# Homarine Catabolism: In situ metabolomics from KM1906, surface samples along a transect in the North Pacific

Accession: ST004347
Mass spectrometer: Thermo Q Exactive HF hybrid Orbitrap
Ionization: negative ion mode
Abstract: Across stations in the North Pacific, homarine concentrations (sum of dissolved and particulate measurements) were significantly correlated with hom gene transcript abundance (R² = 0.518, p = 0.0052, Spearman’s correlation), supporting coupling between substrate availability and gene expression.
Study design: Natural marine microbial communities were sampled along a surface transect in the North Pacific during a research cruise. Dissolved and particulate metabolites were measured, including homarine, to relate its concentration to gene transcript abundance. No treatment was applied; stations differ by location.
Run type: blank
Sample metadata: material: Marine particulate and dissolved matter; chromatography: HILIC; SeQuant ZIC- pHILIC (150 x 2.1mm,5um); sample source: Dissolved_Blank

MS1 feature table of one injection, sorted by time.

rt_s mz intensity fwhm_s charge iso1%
854 113.060 6.3e4 9 - -
856 61.115 2.0e5 7 - -
857 140.965 1.3e5 10 - -
857 227.035 1.2e5 15 - -
857 152.917 9.0e4 9 - -
857 274.897 7.1e4 13 - -
858 96.909 2.6e5 13 - -
858 79.956 2.4e5 18 - -
858 212.235 2.2e5 16 - -
858 212.240 1.7e5 15 - -
858 97.008 1.3e5 13 - -
858 95.951 8.3e4 13 - -
858 61.969 8.1e4 12 - -
858 157.011 7.8e4 8 - -
860 434.826 1.2e5 10 - -
860 184.991 7.8e4 12 - -
860 283.630 7.8e4 35 - -
861 492.879 1.4e5 15 - -
861 176.916 1.2e5 12 - -
861 96.941 9.9e4 17 - -
862 65.013 3.3e5 5 - -
862 131.035 3.2e5 5 - -
862 120.056 3.2e5 12 - -
862 82.029 3.0e5 4 - -
862 163.062 2.9e5 4 - -
862 314.877 2.8e5 12 - -
862 105.045 2.7e5 5 - -
862 157.051 2.7e5 5 - -
862 150.066 2.5e5 9 - -
862 186.078 2.4e5 7 - -
862 123.055 2.3e5 10 - -
862 133.051 2.3e5 8 - -
862 82.040 2.2e5 9 - -
862 107.024 2.2e5 7 - -
862 110.035 2.2e5 8 - -
862 175.062 2.1e5 10 - -
862 95.024 2.1e5 18 - -
862 65.997 2.1e5 8 - -
862 81.045 2.0e5 5 - -
862 147.067 2.0e5 10 - -
862 108.019 1.8e5 11 - -
862 111.055 1.7e5 7 - -
862 175.936 1.4e5 14 - -
862 149.046 1.3e5 6 - -
862 97.040 1.2e5 8 - -
862 99.019 1.0e5 19 - -
862 114.994 1.0e5 16 - -
862 254.894 9.5e4 9 - -
862 100.039 9.5e4 11 - -
862 135.055 7.7e4 8 - -
862 253.914 7.3e4 9 - -
862 96.056 7.3e4 7 - -
863 195.926 2.2e5 11 - -
863 456.808 2.2e5 15 - -
863 218.905 2.1e5 17 - -
863 86.024 1.8e5 5 - -
863 612.827 6.4e4 9 - -
864 196.931 2.4e5 10 - -
864 176.933 1.4e5 13 - -
864 157.011 1.1e5 21 - -
865 101.060 3.5e5 435 - -
865 230.997 2.5e5 19 - -
865 135.944 1.9e5 44 - -
865 218.944 1.7e5 15 - -
865 452.877 1.6e5 23 - -
865 330.842 1.1e5 12 - -
865 232.883 8.1e4 7 - -
865 123.997 4.8e4 8 - -
866 296.922 1.1e5 16 - -
866 199.170 1.0e5 22 - -
866 409.001 7.2e4 10 - -
866 120.937 6.4e4 10 - -
867 374.899 1.6e5 18 - -
867 97.963 1.0e5 14 - -
867 294.887 7.0e4 9 - -
867 215.083 6.0e4 14 - -
868 358.841 1.4e5 22 - -
868 227.035 1.1e5 46 - -
868 356.889 9.7e4 15 - -
868 152.917 9.4e4 11 - -
868 107.049 7.6e4 22 - -
869 238.891 3.3e5 22 - -
869 260.873 2.4e5 8 - -
869 380.823 7.3e4 20 - -
869 127.039 6.2e4 8 - -
869 149.008 5.9e4 15 - -
869 111.019 5.2e4 9 - -
869 131.035 2.3e5 6 - -
869 105.045 1.9e5 9 - -
869 271.925 1.5e5 8 - -
869 90.009 1.3e5 7 - -
869 77.968 9.3e4 58 - -
869 254.911 8.9e4 6 - -
869 93.008 8.8e4 9 - -
869 119.024 6.6e4 7 - -
870 272.922 1.0e5 11 - -
870 350.899 9.3e4 7 - -
870 61.036 8.5e4 17 - -
870 61.009 5.9e4 14 - -
871 88.003 6.5e4 22 - -
